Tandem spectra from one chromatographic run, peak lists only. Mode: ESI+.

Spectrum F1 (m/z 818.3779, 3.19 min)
120.0786:6 169.1302:17 197.1248:20 217.1291:15 245.1237:21 249.1048:20 326.1653:35 327.1688:6 346.1694:13 396.1698:9 423.2161:6 475.2099:14 493.2203:90 494.2233:24 570.2812:8 622.2603:14 671.3274:8 818.3779:100

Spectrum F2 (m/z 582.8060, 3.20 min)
70.0649:13 86.0949:12 129.1009:15 136.0732:84 147.0739:38 169.1306:19 173.1242:17 181.0940:38 197.1243:14 199.1768:11 244.1247:100 245.1279:14 292.1227:22 411.1804:13 428.2552:13 482.2152:26 541.3370:11 581.2823:16

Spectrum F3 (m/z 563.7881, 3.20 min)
70.0646:4 104.0512:9 130.0836:5 141.0626:3 157.0938:2 175.1045:10 183.1453:2 185.0886:20 203.0990:13 215.1345:3 229.0978:2 229.1504:100 230.1534:12 263.1339:4 316.1268:5 360.1881:8

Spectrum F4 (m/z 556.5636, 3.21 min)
70.0648:16 86.0956:21 115.0850:16 129.0999:46 169.1306:20 173.1255:100 175.1155:19 198.1201:25 201.1200:21 216.0941:24 216.1305:22 226.1149:49 233.1239:15 240.1307:11 354.2078:16 383.1974:41 400.2242:45 425.2435:20

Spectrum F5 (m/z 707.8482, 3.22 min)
130.0480:12 136.0734:12 143.1154:47 147.0737:33 171.1098:14 213.1190:12 233.1243:100 234.1280:16 261.1184:34 357.2081:19 363.1678:16 397.2376:10 492.7429:24 493.2382:13 496.3063:11 622.7976:65 623.2982:53 623.8007:19

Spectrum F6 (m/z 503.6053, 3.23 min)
70.0655:21 86.0955:17 110.0702:13 120.0779:12 129.0995:87 136.0731:92 141.1002:17 169.0948:19 175.1148:23 233.1244:100 234.1278:17 240.1292:38 257.1583:18 261.1190:61 262.1235:12 299.1335:13 416.2525:17 424.1794:19

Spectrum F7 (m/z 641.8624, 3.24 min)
70.0651:3 129.1001:3 130.0477:4 147.0741:23 173.1260:15 201.1204:8 216.0950:5 216.1313:4 227.0994:7 244.1256:100 245.1284:13 303.1257:3 398.1979:2 416.2074:2 440.2440:2 503.2394:3 631.3304:3

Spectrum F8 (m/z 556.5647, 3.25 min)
70.0642:15 86.0960:23 115.0850:13 129.1001:66 136.0741:15 169.1310:17 173.1255:100 198.1192:21 201.1199:23 216.0956:22 216.1298:23 226.1153:47 233.1253:18 383.2010:16 397.2126:21 400.2241:23 414.2413:16 425.2450:14

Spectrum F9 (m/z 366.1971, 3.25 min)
84.0800:16 86.0949:45 87.0996:8 110.0688:14 120.0784:84 121.0850:12 129.1008:34 131.0465:5 136.0736:15 155.1143:6 166.0831:100 167.0859:10 173.1255:30 201.1199:13 207.1093:24 235.1054:10 253.1133:30 254.1154:8

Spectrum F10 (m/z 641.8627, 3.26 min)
70.0650:4 86.0956:2 129.1005:4 130.0479:4 147.0741:26 173.1262:17 201.1203:8 216.0944:6 216.1318:5 227.0997:7 244.1258:100 245.1286:13 302.1676:2 303.1256:3 398.1989:3 416.2089:2 503.2391:4 631.3322:2

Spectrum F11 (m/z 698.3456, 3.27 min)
86.0959:89 101.0694:38 102.0536:38 110.0706:75 129.1009:58 132.0750:50 201.1021:65 203.1357:100 226.0797:40 229.0980:73 243.1038:71 342.1805:38 437.2077:64 508.2460:55 511.2479:39 625.2952:48 681.8332:35 682.3350:37

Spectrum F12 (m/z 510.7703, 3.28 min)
86.0956:13 102.0537:12 110.0695:39 115.0852:12 129.1004:28 155.0900:24 201.1208:8 226.1151:24 226.1509:11 231.1661:8 249.0961:12 266.1212:48 305.1309:17 323.1421:40 355.1568:16 408.2296:37 436.2245:100 437.2266:26

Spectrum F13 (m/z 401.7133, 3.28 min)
84.0432:28 84.0801:32 86.0956:50 102.0547:28 110.0695:17 112.0853:16 120.0788:29 129.1006:54 146.1142:44 157.1068:24 197.1250:33 199.1048:22 241.1252:100 258.1516:35 269.1212:34 286.1473:72 371.2368:62 399.2293:35

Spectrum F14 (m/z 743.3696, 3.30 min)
143.1157:43 171.1104:18 200.1005:30 201.0843:29 218.1107:30 233.1255:100 234.1284:16 261.1199:42 268.1625:13 363.1701:14 428.2433:16 444.6999:14 493.2251:13 528.2612:18 613.7937:14 658.3180:79 658.8191:62 659.3201:24

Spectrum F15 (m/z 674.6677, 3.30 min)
84.0441:34 86.0960:43 102.0534:34 110.0697:54 129.1003:57 132.0750:29 132.1001:69 197.1260:41 201.1025:58 229.0972:73 243.1302:100 342.1796:29 437.2085:56 508.2466:41 511.2502:36 559.7764:32 625.2943:47 636.3012:34

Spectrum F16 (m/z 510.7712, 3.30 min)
70.0651:15 84.0797:17 86.0957:28 110.0699:42 129.1004:89 133.0587:17 136.0737:25 155.0900:30 175.0881:19 203.0824:16 226.1157:33 226.1518:42 266.1218:45 323.1415:45 355.1578:18 408.2292:38 436.2244:100 437.2258:24

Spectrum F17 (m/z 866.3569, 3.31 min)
136.0736:17 185.0898:5 205.0947:8 224.1001:5 242.1103:11 285.1523:9 313.1465:33 314.1496:6 350.1304:7 499.2179:6 517.2338:100 518.2365:29 519.2388:5 662.2690:16 663.2713:6 680.2952:11 681.2969:4 866.3565:13

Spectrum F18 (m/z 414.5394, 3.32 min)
70.0654:18 84.0439:34 86.0958:37 88.0386:18 102.0541:22 110.0701:100 129.1008:73 136.0375:26 139.0479:23 157.0584:16 176.1161:26 181.0583:41 197.1258:19 217.0796:41 226.1165:23 235.1148:21 244.1264:19 263.1360:94

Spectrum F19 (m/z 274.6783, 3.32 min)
70.0652:27 86.0957:100 112.0860:35 115.0853:18 116.0687:19 120.0789:39 156.1104:14 158.0904:25 166.0843:12 175.1160:100 185.1013:23 194.1145:13 211.1409:12 246.1099:10 253.1629:56 262.1517:13 263.1364:16 271.1718:15

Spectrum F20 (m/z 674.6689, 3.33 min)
84.0439:40 86.0958:69 102.0530:59 110.0702:76 129.1008:97 132.0741:35 132.1004:87 197.1261:56 201.1031:81 226.0789:35 229.0975:84 243.1305:100 251.1481:35 342.1805:34 437.2094:64 502.2446:37 508.2473:38 511.2504:36

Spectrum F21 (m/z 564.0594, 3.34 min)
70.0657:20 86.0963:80 104.0523:29 120.0794:58 129.1011:35 132.1005:31 136.0742:51 171.1111:24 175.0881:81 181.0955:23 187.1426:24 199.1058:25 203.0829:100 207.1105:41 215.1360:20 226.1531:21 233.1471:29 329.1783:20

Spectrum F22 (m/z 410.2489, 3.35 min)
70.0652:10 84.0805:18 118.0851:11 129.1007:80 136.0743:100 137.0777:11 181.1316:12 210.1572:11 230.1480:42 233.1263:25 254.1472:25 256.1628:20 270.1802:11 311.2060:18 325.2183:11 329.2152:37 353.2153:15 369.2469:14

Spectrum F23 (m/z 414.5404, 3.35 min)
70.0659:25 84.0440:37 84.0803:20 86.0973:44 102.0532:17 110.0702:88 120.0803:32 129.1010:100 136.0391:20 139.0487:22 176.1172:17 181.0597:33 197.1275:20 217.0805:28 226.1160:28 235.1120:19 244.1271:15 263.1365:56

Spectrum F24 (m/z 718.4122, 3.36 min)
147.0748:13 169.1327:32 185.1634:22 197.1265:16 213.1575:14 226.1166:12 244.1272:100 245.1298:13 310.2093:13 354.2100:13 425.2464:14 504.2409:12 514.2773:16 514.7780:11 524.3138:18 612.3362:12 612.8399:11 621.3676:6

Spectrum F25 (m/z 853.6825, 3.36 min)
86.0962:18 148.0592:18 171.1116:23 181.0959:18 199.1058:33 203.0836:37 249.1060:47 268.1277:15 316.1663:16 369.1740:19 447.2045:100 448.2074:22 702.0419:15 707.7094:17 708.0461:18 797.9277:18 798.4271:16 833.3805:20

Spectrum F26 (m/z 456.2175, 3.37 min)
70.0657:16 84.0809:10 102.0546:10 104.0520:11 120.0800:12 129.1012:100 136.0745:15 140.0694:9 167.0802:81 185.0907:69 217.1318:41 226.1533:69 227.1562:9 233.0941:39 245.1266:14 310.1741:44 407.2260:47 408.2297:11

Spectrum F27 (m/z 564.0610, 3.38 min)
70.0654:15 86.0964:83 104.0523:25 129.1013:38 130.0672:17 132.1008:37 157.1329:14 171.1109:24 175.0888:82 181.0959:20 187.1428:27 199.1063:22 203.0836:100 215.1376:19 226.1527:21 233.1480:30 316.1664:15 329.1804:19

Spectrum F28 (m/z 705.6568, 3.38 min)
84.0441:22 101.0705:27 102.0547:15 110.0704:18 129.0644:16 167.0798:15 195.0751:15 213.0854:26 231.0961:40 240.0967:34 241.0811:26 245.0759:13 257.1222:14 263.1367:100 264.1414:16 351.1272:13 369.1386:31 400.1948:20

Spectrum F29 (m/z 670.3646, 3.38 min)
70.0653:37 101.0704:39 129.1011:75 198.1230:32 200.1010:100 201.0859:93 216.0958:73 216.1329:61 218.1119:47 226.1170:76 258.1429:48 354.2115:52 370.7178:39 425.2491:49 524.3149:43 530.2881:66 632.3692:42 643.3712:75

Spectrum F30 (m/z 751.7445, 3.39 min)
86.0966:41 175.0882:38 187.1428:21 188.1026:23 199.1050:21 203.0835:100 215.1374:21 216.0966:39 233.1482:58 316.1675:23 329.1806:39 330.1657:26 426.2334:23 640.3497:35 640.8500:20 739.3998:24 745.7367:31 746.0752:26

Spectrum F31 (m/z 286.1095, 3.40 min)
107.0852:4 117.0694:4 123.0432:10 124.0501:4 127.0208:3 135.0795:33 136.0835:3 140.9992:7 149.0590:13 151.0558:8 155.0151:9 163.0745:100 164.0819:91 165.0853:9 169.0678:5 179.0508:8 197.0620:50 198.0656:5

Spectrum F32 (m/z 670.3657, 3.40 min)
70.0649:36 84.0447:42 101.0709:40 129.1008:74 183.1475:39 200.1023:100 201.0854:98 216.0963:70 216.1332:61 218.1129:47 226.1172:77 258.1433:84 259.1457:39 354.2117:62 370.7165:41 425.2496:39 530.2911:55 643.3770:53

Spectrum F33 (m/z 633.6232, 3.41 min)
86.0963:56 120.0802:53 129.1012:72 136.0740:20 153.0657:26 157.0976:20 157.1324:39 159.0573:20 170.0915:93 185.1265:25 200.1384:24 216.1344:26 218.0943:100 228.1333:24 246.0887:58 272.1614:29 283.0735:24 317.1243:25

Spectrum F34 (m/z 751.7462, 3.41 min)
86.0967:44 129.1010:21 136.0752:48 165.0540:32 175.0897:23 182.0805:100 203.0834:68 229.0996:31 233.1474:32 243.1066:27 253.1165:61 329.1785:22 437.2122:21 625.2973:19 640.3497:23 710.3542:30 710.8555:22 746.3920:19

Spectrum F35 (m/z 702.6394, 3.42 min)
70.0664:14 84.0450:12 86.0970:13 129.1024:31 130.0501:91 147.0766:100 169.1337:11 173.1287:75 183.1495:15 198.1246:16 201.1239:32 216.0983:17 216.1345:14 226.1188:42 354.2140:30 425.2520:28 480.2204:11 524.3196:21

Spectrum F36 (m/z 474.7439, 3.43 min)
84.0450:18 86.0973:57 87.0564:16 120.0807:70 157.1333:100 166.0870:39 185.1287:41 216.0980:46 226.0825:23 228.1350:27 244.0929:67 276.1344:19 277.1206:20 299.1724:34 328.1294:20 357.1758:22 373.1512:16 428.2141:21

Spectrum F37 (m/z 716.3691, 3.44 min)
86.0964:53 136.0756:87 182.0811:37 185.1649:29 200.1398:39 228.1338:97 230.1137:100 244.0932:79 262.0715:34 279.0973:35 296.1249:38 357.1771:93 358.1377:32 454.1960:41 471.2195:79 556.3079:30 584.3041:69 585.2995:29

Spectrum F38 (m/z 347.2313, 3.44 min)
70.0659:10 84.0458:13 84.0812:45 86.0968:28 115.0866:13 120.0807:62 129.1022:100 132.1021:14 136.0757:27 185.1027:11 193.1338:11 210.1598:11 211.1436:12 225.1704:26 242.1875:9 253.1664:73 254.1671:11 270.1927:17

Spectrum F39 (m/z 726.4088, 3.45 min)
86.0977:19 130.0506:44 147.0770:62 169.1346:100 185.1663:93 197.1299:56 198.1267:22 213.1612:46 226.1203:59 233.1297:21 354.2163:47 356.1966:19 357.2143:23 425.2539:56 524.3231:53 525.3242:17 621.3752:23 720.4440:19

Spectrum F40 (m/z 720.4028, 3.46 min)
70.0666:17 84.0454:20 101.0721:30 129.1031:34 169.1345:23 173.1295:100 183.1505:19 200.1045:86 201.0887:87 201.1247:47 216.0993:22 218.1154:50 226.1200:65 354.2163:57 425.2543:43 470.7813:22 524.3229:37 706.3655:20

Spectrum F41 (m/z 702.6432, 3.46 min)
70.0664:17 86.0975:14 129.1033:32 130.0504:91 147.0776:100 169.1355:13 173.1301:73 183.1505:16 198.1262:15 201.1252:41 216.0996:18 216.1350:16 217.1215:15 226.1198:43 354.2174:24 357.2140:15 425.2570:23 524.3229:17

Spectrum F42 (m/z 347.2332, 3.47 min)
70.0662:23 84.0454:20 84.0819:59 86.0974:34 110.0721:31 112.0872:11 115.0856:16 129.1035:100 132.1037:13 136.0764:42 138.1278:11 183.1507:13 193.1317:15 225.1728:19 242.1911:11 253.1687:83 254.1698:18 270.1962:23

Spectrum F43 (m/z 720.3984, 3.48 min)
70.0664:18 84.0448:23 101.0712:25 129.1021:40 173.1286:100 183.1494:18 198.1241:20 200.1029:68 201.0874:79 201.1232:40 216.0976:19 216.1341:17 218.1139:43 226.1189:57 354.2145:52 425.2514:36 470.7767:18 524.3192:29

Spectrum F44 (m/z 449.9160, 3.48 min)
70.0659:25 72.0816:17 84.0815:16 120.0807:81 129.1024:100 141.1017:15 143.1174:36 169.0978:13 171.1127:14 186.1235:37 199.1081:52 217.1334:82 218.1376:15 227.1029:89 245.1286:33 258.1443:24 276.1555:18 326.1712:23

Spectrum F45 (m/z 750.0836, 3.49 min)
86.0971:16 169.1337:85 185.1651:100 197.1287:48 198.1261:18 200.1030:47 201.0875:47 213.1599:52 218.1137:39 226.1188:52 310.2127:22 354.2140:43 356.1925:16 425.2516:47 524.3199:54 621.3722:21 706.3615:19 720.4418:23

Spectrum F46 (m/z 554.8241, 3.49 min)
86.0969:39 101.0715:23 129.1024:100 136.0756:86 165.0537:32 182.0820:47 183.1497:47 200.1396:43 211.1443:27 247.1077:32 292.1299:91 293.1135:59 310.1397:24 313.2242:33 329.7178:46 339.2032:26 476.2866:71 477.2899:21

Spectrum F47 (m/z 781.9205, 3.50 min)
86.0972:43 129.1030:56 136.0756:100 181.0981:51 215.1403:50 229.0941:44 239.1515:35 243.1096:50 243.1309:34 257.1625:40 268.1648:38 276.1342:37 277.1182:42 292.1294:93 294.1456:42 381.2512:42 420.1901:47 781.9210:30

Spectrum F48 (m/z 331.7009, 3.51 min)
86.0964:58 110.0229:22 112.0861:29 113.1067:32 120.0800:48 141.1013:64 155.1169:33 166.0851:32 175.1178:62 183.1122:16 183.1354:18 185.1018:17 200.1378:22 253.1644:59 263.1377:18 288.2010:100 305.1586:66 322.1851:78

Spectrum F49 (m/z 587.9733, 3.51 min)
70.0653:13 84.0809:16 120.0800:54 129.1013:36 136.0750:33 166.0852:70 183.1480:22 185.1633:17 200.1376:13 233.1273:100 237.1217:21 261.1217:54 281.1478:42 281.1951:16 299.2056:38 378.2001:86 497.2436:12 528.2815:18

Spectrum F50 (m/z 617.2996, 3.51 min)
101.0706:48 120.0798:34 132.1008:76 169.1323:87 197.1268:89 215.1376:36 216.0964:39 217.1320:38 219.1324:92 243.1319:39 245.1271:37 326.1685:100 327.1692:36 328.1638:38 346.1736:35 371.1901:90 475.2164:34 570.2878:29

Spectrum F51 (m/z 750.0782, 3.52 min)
86.0962:30 169.1326:97 185.1639:100 197.1270:63 198.1259:22 200.1012:53 201.0856:56 203.0836:28 213.1582:60 218.1117:37 226.1168:87 310.2104:22 354.2102:48 355.1586:43 425.2475:41 524.3147:46 585.3190:38 621.3691:23

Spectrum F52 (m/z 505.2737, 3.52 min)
70.0655:21 84.0813:11 120.0801:44 129.1016:37 143.1166:18 166.0850:10 186.1225:12 199.1064:86 200.1087:12 201.1218:10 215.1368:18 217.1319:38 227.1011:100 228.1035:12 234.1432:16 245.1260:12 326.1700:14 340.1837:10

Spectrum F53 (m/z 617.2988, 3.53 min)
86.0961:35 101.0703:49 120.0795:46 132.1007:78 169.1324:95 197.1266:95 216.0965:40 217.1325:47 219.1326:78 245.1264:42 326.1684:100 328.1636:36 346.1745:34 371.1891:53 475.2156:30 477.9864:32 540.0019:84 558.0120:32

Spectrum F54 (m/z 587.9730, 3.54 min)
84.0806:27 101.0707:23 110.0719:21 120.0798:78 129.1012:63 136.0745:50 166.0836:77 183.1470:27 229.1168:27 233.1272:100 237.1212:23 261.1216:52 263.1373:19 281.1480:34 281.1960:19 299.2048:61 378.1998:73 528.2803:19

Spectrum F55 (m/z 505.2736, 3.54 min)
70.0655:27 84.0814:14 86.0954:14 120.0801:60 129.1009:55 136.0743:31 143.1169:17 171.1108:12 185.1622:15 196.0962:29 199.1060:55 215.1355:13 217.1312:34 227.1027:60 234.1423:14 293.1478:100 294.1529:15 326.1702:12

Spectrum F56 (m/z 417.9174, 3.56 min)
70.0655:13 84.0808:11 112.0861:9 129.1011:75 136.0745:100 137.0777:9 230.1480:39 233.1264:21 235.1421:15 239.1485:29 254.1477:14 256.1648:22 261.1220:10 275.1472:14 311.2047:13 321.1531:11 329.2159:36 369.2466:10

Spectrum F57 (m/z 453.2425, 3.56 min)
86.0958:60 102.0545:57 120.0800:50 129.1010:42 157.0596:55 171.0742:33 175.1173:50 181.0588:45 199.0702:66 200.1383:63 216.0961:62 228.1329:36 244.0903:52 253.1639:53 288.2005:54 305.1587:72 322.1848:100 435.2674:92

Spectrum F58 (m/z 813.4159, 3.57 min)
148.0589:14 155.0797:17 185.1632:12 213.1579:15 247.1273:44 256.1271:16 284.1221:100 285.1246:14 369.2107:19 397.2054:46 442.1935:18 492.2572:12 496.2728:23 633.8140:13 643.3240:69 644.3268:25 690.3544:14 690.8597:12

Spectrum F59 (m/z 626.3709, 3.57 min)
129.1012:100 183.1477:8 212.1378:12 230.1480:72 231.1517:9 233.1261:18 256.1637:24 261.1207:22 311.2054:21 329.2156:63 330.2179:11 341.2514:8 369.2472:19 442.2985:22 499.2623:11 516.2894:8 623.0263:28 626.3730:18

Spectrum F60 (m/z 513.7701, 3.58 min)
70.0657:28 86.0952:22 110.0704:37 120.0798:48 129.1015:42 136.0745:100 146.1158:18 155.0829:25 156.0756:57 183.1495:24 217.1323:65 235.1432:26 266.1223:24 337.2196:32 365.2149:25 408.2294:23 423.2322:19 436.2272:38

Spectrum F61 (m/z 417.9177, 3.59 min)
70.0656:14 84.0808:13 86.0962:10 112.0861:9 129.1012:76 136.0746:100 230.1481:34 233.1266:20 235.1424:15 239.1481:28 254.1480:13 256.1654:21 261.1213:10 275.1473:15 311.2055:14 321.1536:9 329.2165:30 369.2472:9

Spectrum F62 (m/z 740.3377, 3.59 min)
70.0661:9 129.1012:9 159.0905:26 183.1478:55 188.0690:100 189.0726:14 205.0956:57 206.0991:8 211.1423:50 226.1173:14 256.0893:12 318.1792:28 407.1898:42 408.1926:8 415.2304:83 416.2348:22 581.7521:12 582.2524:8

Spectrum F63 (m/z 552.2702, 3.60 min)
101.0707:6 136.0746:100 137.0777:10 165.0529:13 182.0799:18 183.1478:26 211.1427:13 247.1062:9 268.1637:16 292.1262:11 293.1119:15 299.1368:55 300.1402:11 327.1317:29 328.1357:6 351.2004:13 369.2114:6 426.1996:5

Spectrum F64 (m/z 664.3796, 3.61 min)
86.0966:45 171.1117:18 187.0704:16 199.1796:100 200.1825:13 227.1743:49 229.0914:13 260.1956:9 284.1959:29 300.1542:39 374.2378:14 385.2426:15 413.2380:28 471.2537:10 488.2801:27 587.3474:13 658.3848:11 664.3798:13

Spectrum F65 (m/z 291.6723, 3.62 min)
70.0657:5 86.0964:5 103.0540:11 112.0862:12 115.0854:4 120.0800:100 121.0829:10 138.0636:3 143.0803:4 166.0851:4 175.1172:3 185.1020:13 194.1165:7 211.1429:6 253.1643:40 254.1674:6 259.1540:8 270.1915:5

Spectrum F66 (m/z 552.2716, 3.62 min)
101.0705:6 136.0749:100 137.0783:11 165.0543:12 182.0803:18 183.1485:25 211.1427:14 247.1070:9 268.1648:16 292.1283:9 293.1122:13 299.1374:44 300.1412:11 327.1328:26 328.1355:6 351.2017:12 369.2122:6 426.1994:5

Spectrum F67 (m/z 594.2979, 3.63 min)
70.0659:22 102.0546:16 104.0526:19 129.1012:37 136.0747:26 155.0817:13 169.1329:24 173.0910:36 201.0865:33 217.1335:16 226.1538:53 231.1228:13 263.1376:100 264.1411:16 266.1604:15 314.1153:17 326.1689:13 332.1262:12

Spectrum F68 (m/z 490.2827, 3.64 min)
86.0963:10 115.0865:8 120.0803:100 121.0833:9 129.1014:8 130.0856:5 136.0748:12 147.1119:10 191.1172:30 198.1237:15 219.1118:20 226.1179:50 227.1203:6 249.1589:6 260.1961:7 264.1332:7 389.1803:22 423.2601:8

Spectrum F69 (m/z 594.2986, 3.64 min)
70.0660:28 102.0546:13 104.0527:17 110.0704:13 129.1015:39 136.0749:30 155.0812:15 169.1330:24 173.0910:33 201.0864:36 217.1327:19 226.1537:52 231.1221:17 263.1379:100 264.1417:18 266.1591:16 314.1153:16 332.1260:16

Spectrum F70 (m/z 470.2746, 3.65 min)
84.0450:39 86.0966:40 102.0545:32 110.0709:80 115.0863:24 120.0801:27 129.1024:48 132.1006:34 136.0751:26 183.1124:29 183.1490:24 201.1226:40 226.1173:37 226.1536:23 228.1347:24 231.1233:100 251.1557:41 365.2275:24

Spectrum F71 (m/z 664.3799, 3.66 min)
70.0657:3 120.0801:9 136.0748:14 199.1066:25 227.1016:43 228.1040:2 243.1329:17 245.1122:2 261.1427:9 283.1427:17 311.1380:5 340.1859:5 358.1960:100 359.1987:8 521.2574:4

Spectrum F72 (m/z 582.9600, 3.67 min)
70.0654:17 110.0707:45 129.1010:29 136.0749:16 166.0851:10 169.1326:28 197.1271:14 217.1320:12 226.1535:33 263.1375:100 264.1409:17 266.1595:22 326.1693:15 371.6873:10 377.1904:12 389.2152:9 395.2023:18 526.2415:15

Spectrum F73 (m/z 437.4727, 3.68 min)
70.0655:53 84.0442:20 84.0808:31 110.0707:95 120.0801:62 129.1014:100 136.0753:66 169.1323:26 217.1317:24 226.1536:74 254.1485:26 263.1378:26 266.1592:30 274.1519:25 312.1523:20 371.6901:20 377.1913:28 395.2035:31

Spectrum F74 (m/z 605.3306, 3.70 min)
127.0863:10 129.1016:13 136.0755:100 137.0788:10 155.0815:33 159.0920:9 175.1185:14 181.0968:34 183.1488:19 211.1435:10 240.1699:13 268.1659:21 275.1030:8 292.1284:14 351.2022:12 367.2356:8 464.7538:13 530.3408:16

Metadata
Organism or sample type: Mus musculus
Acquired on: impact
Study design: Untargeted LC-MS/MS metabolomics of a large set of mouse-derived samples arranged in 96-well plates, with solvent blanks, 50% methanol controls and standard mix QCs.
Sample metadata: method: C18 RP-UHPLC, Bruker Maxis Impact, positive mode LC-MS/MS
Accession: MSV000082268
